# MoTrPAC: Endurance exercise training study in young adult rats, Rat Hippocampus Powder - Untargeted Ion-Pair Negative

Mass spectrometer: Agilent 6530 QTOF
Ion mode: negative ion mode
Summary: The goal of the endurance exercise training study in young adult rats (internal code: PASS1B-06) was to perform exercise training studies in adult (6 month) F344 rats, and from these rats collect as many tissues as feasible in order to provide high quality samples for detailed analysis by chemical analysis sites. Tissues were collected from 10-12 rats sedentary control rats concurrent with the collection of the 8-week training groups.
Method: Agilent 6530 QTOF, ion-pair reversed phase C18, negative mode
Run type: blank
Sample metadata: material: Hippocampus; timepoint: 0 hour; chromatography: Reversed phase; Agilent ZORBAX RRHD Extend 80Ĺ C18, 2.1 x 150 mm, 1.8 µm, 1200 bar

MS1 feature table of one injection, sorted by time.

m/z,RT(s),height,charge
708.885,137,1.1e3,-
874.887,137,1.0e3,-
742.944,137,9.8e2,-
577.939,137,8.7e2,-
472.863,137,8.6e2,-
974.911,137,8.6e2,-
635.885,137,7.4e2,-
770.912,137,7.0e2,-
730.835,138,1.3e3,-
712.874,138,1.3e3,-
700.916,138,1.2e3,-
794.958,138,9.5e2,-
706.879,138,8.4e2,-
900.925,138,8.3e2,-
700.975,138,7.9e2,-
750.913,138,7.9e2,-
689.908,138,7.7e2,-
568.924,138,7.5e2,-
630.957,138,7.3e2,-
912.835,138,7.1e2,-
492.956,139,1.6e3,-
792.880,139,1.5e3,-
678.951,139,1.4e3,-
475.970,139,1.1e3,-
514.953,139,1.1e3,-
143.992,139,9.4e2,-
642.961,139,9.0e2,-
723.973,139,8.5e2,-
675.958,139,6.8e2,-
1080.937,139,6.4e2,-
710.882,140,1.5e3,-
790.882,140,1.4e3,-
556.866,140,1.2e3,-
715.960,140,1.2e3,-
622.003,140,1.1e3,-
646.986,140,1.0e3,-
960.965,140,9.4e2,-
733.938,140,8.4e2,-
954.873,140,8.0e2,-
605.903,140,7.2e2,-
898.849,140,6.9e2,-
779.928,140,6.5e2,-
816.927,141,1.5e3,1
814.847,141,1.2e3,-
884.981,141,1.1e3,-
818.912,141,1.0e3,-
872.887,141,1.0e3,-
776.915,141,1.0e3,-
894.851,141,1.0e3,-
642.974,141,1.0e3,-
812.929,141,8.7e2,-
702.924,141,8.1e2,-
972.845,141,7.1e2,-
698.927,142,1.6e3,-
634.950,142,1.4e3,-
890.841,142,1.2e3,-
796.888,142,1.1e3,-
712.954,142,9.7e2,-
782.927,142,9.7e2,-
972.924,142,9.3e2,-
775.917,142,9.2e2,-
754.794,142,7.8e2,-
716.882,143,1.2e3,-
636.964,143,1.2e3,-
870.873,143,1.0e3,-
450.917,143,9.9e2,-
980.928,143,8.7e2,-
787.874,143,7.5e2,-
756.945,144,1.7e3,-
810.845,144,1.0e3,-
912.805,144,9.9e2,-
704.006,144,9.4e2,-
726.986,144,9.0e2,-
699.916,144,7.8e2,-
942.992,144,7.4e2,-
578.877,144,7.0e2,-
602.970,144,6.0e2,-
820.965,145,1.3e3,-
790.942,145,1.1e3,-
754.940,145,9.9e2,-
936.911,145,9.0e2,-
494.932,145,7.8e2,-
651.939,145,6.6e2,-
736.923,146,1.2e3,-
898.928,146,1.1e3,-
660.940,146,1.1e3,-
613.921,146,9.9e2,-
769.915,146,9.4e2,-
236.972,146,8.7e2,-
560.973,146,8.4e2,-
387.027,147,1.1e3,-
734.841,147,1.1e3,-
132.924,147,9.4e2,-
800.952,147,9.3e2,-
892.909,147,8.9e2,-
711.882,147,7.8e2,-
656.838,147,7.7e2,-
974.831,147,7.4e2,-
1054.931,147,6.4e2,-
952.883,147,5.9e2,-
